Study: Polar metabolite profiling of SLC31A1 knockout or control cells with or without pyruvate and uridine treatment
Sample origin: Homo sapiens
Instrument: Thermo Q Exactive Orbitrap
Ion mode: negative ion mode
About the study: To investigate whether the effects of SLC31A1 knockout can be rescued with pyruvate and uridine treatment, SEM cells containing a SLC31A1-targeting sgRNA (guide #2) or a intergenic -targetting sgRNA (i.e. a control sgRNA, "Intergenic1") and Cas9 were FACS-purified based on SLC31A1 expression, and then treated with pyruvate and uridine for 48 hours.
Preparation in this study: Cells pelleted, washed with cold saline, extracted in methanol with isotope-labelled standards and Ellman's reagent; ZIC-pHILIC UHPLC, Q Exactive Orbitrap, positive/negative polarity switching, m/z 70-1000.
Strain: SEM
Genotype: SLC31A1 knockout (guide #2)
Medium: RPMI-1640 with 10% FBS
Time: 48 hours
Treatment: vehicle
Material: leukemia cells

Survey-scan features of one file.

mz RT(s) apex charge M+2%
83.991 187 1.6e5 - -
73.029 187 1.4e5 - -
191.020 187 1.2e5 - -
136.990 187 1.0e5 - -
139.004 187 9.7e4 - -
213.982 187 9.5e4 - -
367.971 188 8.3e5 - -
169.014 188 5.0e5 - -
151.005 188 5.0e5 - -
426.899 188 3.8e5 - -
179.056 188 2.8e5 - -
200.956 188 2.7e5 - -
166.985 188 2.3e5 - -
118.030 188 2.0e5 - -
93.035 188 1.3e5 - -
173.009 188 1.3e5 - -
153.040 188 1.2e5 - -
184.978 188 9.5e4 - -
334.017 188 8.6e4 - -
123.990 188 7.7e4 - -
854.889 190 1.4e6 1 33
426.967 190 9.8e5 - -
122.995 190 6.3e5 - -
426.962 190 5.9e5 - -
120.009 190 5.0e5 - -
260.923 190 4.2e5 - -
184.970 190 3.9e5 - -
168.966 190 3.8e5 - -
295.964 190 2.4e5 - -
426.706 190 2.3e5 - -
167.958 190 2.1e5 - -
126.990 190 2.1e5 - -
140.971 190 2.0e5 - -
335.947 191 1.3e5 - -
123.999 191 7.5e5 - -
322.981 191 5.0e5 - -
94.996 191 4.8e5 - -
152.983 191 4.2e5 - -
139.963 191 3.9e5 - -
844.898 191 3.5e5 - -
71.014 191 3.3e5 - -
106.995 191 3.2e5 - -
148.024 191 3.1e5 - -
106.736 191 3.0e5 - -
87.045 191 2.7e5 - -
133.051 191 2.4e5 - -
124.003 191 2.4e5 - -
462.901 191 2.2e5 - -
520.963 193 1.1e6 - -
430.930 193 9.2e5 1 -
293.968 193 1.3e6 - -
396.998 193 9.3e5 - -
268.046 193 4.5e5 - -
125.997 193 3.2e5 - -
427.174 193 2.9e5 - -
149.043 193 1.6e5 - -
229.954 194 5.4e5 - -
154.015 194 3.3e5 - -
220.019 196 1.0e6 - -
824.912 196 9.9e5 - -
212.965 196 5.4e5 - -
106.996 197 9.5e5 - -
619.960 197 4.9e5 - -
155.963 197 4.2e5 - -
136.990 197 2.3e5 - -
258.010 198 1.3e6 - -
150.986 199 8.4e5 - -
127.972 199 7.4e5 - -
136.004 199 5.5e5 - -
73.029 200 8.7e5 - -
230.947 200 7.7e5 - -
416.947 200 6.3e5 - -
151.993 200 6.3e5 - -
383.950 200 6.1e5 - -
187.960 200 5.4e5 - -
87.996 200 5.4e5 - -
87.009 200 4.0e5 - -
108.003 200 3.6e5 - -
85.029 200 3.6e5 - -
384.944 201 3.9e5 - -
302.967 202 5.8e5 - -
259.963 202 5.1e5 - -
246.985 202 4.0e5 - -
168.966 202 4.0e5 - -
258.019 203 9.9e5 - -
122.994 203 7.3e5 - -
140.990 203 5.9e5 - -
125.997 203 4.3e5 - -
257.864 204 7.8e5 - -
303.958 204 3.3e5 - -
153.067 205 1.4e6 - -
153.989 205 1.1e6 - -
184.023 205 8.1e5 - -
87.996 205 7.9e5 - -
228.997 205 4.4e5 - -
262.983 206 1.1e6 - -
395.051 207 1.1e6 - -
258.026 208 8.6e5 - -
197.006 208 7.1e5 - -
812.925 208 6.9e5 - -
277.991 209 1.3e6 - -
167.989 209 1.0e6 - -
396.022 210 9.2e5 - -
194.011 211 1.6e6 - -
291.957 211 1.6e6 - -
197.977 211 1.5e6 - -
128.964 211 1.5e6 - -
170.958 211 1.3e6 - -
123.009 211 1.3e6 - -
212.018 211 1.2e6 - -
176.984 211 1.1e6 - -
198.014 211 9.7e5 - -
261.958 211 8.1e5 - -
220.019 211 5.7e5 - -
307.015 212 9.3e5 - -
307.003 212 1.5e6 - -
123.056 212 1.3e6 - -
108.003 212 1.1e6 - -
246.985 212 6.3e5 - -
260.013 213 5.8e5 - -
139.963 214 7.3e5 - -
306.842 214 6.6e5 - -
394.749 215 1.6e6 - -
294.961 215 1.5e6 - -
201.002 215 1.4e6 - -
154.994 215 1.2e6 - -
197.007 215 8.1e5 - -
261.229 216 5.3e5 - -
108.004 216 1.5e6 - -
395.049 218 1.3e6 - -
200.984 218 1.0e6 - -
176.018 218 7.8e5 - -
286.971 218 7.2e5 - -
339.962 219 8.4e5 - -
138.942 219 7.6e5 - -
87.996 221 1.4e6 - -
257.937 221 1.2e6 - -
178.987 221 1.1e6 - -
180.988 221 9.9e5 - -
795.940 221 9.4e5 - -
307.129 221 8.0e5 - -
275.013 222 6.9e5 - -
306.844 222 9.1e5 - -
188.984 224 1.2e6 - -
138.992 225 1.6e6 - -
154.996 225 1.5e6 - -
229.016 225 1.3e6 - -
139.030 225 1.0e6 - -
156.001 225 1.0e6 - -
125.997 225 6.8e5 - -
247.977 225 6.8e5 - -
395.050 227 1.4e6 - -
128.964 227 1.2e6 - -
175.982 227 1.2e6 - -
178.987 227 1.1e6 - -
147.015 227 7.9e5 - -
234.970 230 1.6e6 - -
302.015 230 1.1e6 - -
263.973 230 9.5e5 - -
149.997 231 1.6e6 - -
201.002 231 1.4e6 - -
122.007 231 1.0e6 - -
161.990 231 1.0e6 - -
153.946 231 6.9e5 - -
430.932 231 6.8e5 - -
257.937 233 1.6e6 - -
155.976 233 1.1e6 - -
394.882 234 1.6e6 - -
139.029 234 1.3e6 - -
273.961 235 8.2e5 - -
154.003 236 1.6e6 - -
138.968 236 1.6e6 - -
353.975 236 1.5e6 - -
198.014 236 1.3e6 - -
88.106 236 1.0e6 - -
139.023 237 1.5e6 - -
202.014 237 1.2e6 - -
275.013 237 1.1e6 - -
235.977 238 1.1e6 - -
259.949 238 7.6e5 - -
200.984 239 1.3e6 - -
382.967 239 1.3e6 - -
138.943 240 1.1e6 - -
618.959 243 1.1e6 - -
147.015 243 9.9e5 - -
123.009 243 9.2e5 - -
76.748 245 8.8e5 - -
263.972 245 7.7e5 - -
307.015 246 1.6e6 - -
396.022 247 1.5e6 - -
141.985 247 1.4e6 - -
228.008 247 1.3e6 - -
179.996 249 1.3e6 - -
138.943 250 1.2e6 - -
153.946 250 1.1e6 - -
242.005 250 9.8e5 - -
255.235 252 5.1e5 - -
310.977 252 1.3e6 - -
173.007 252 1.3e6 - -
222.982 252 1.0e6 - -
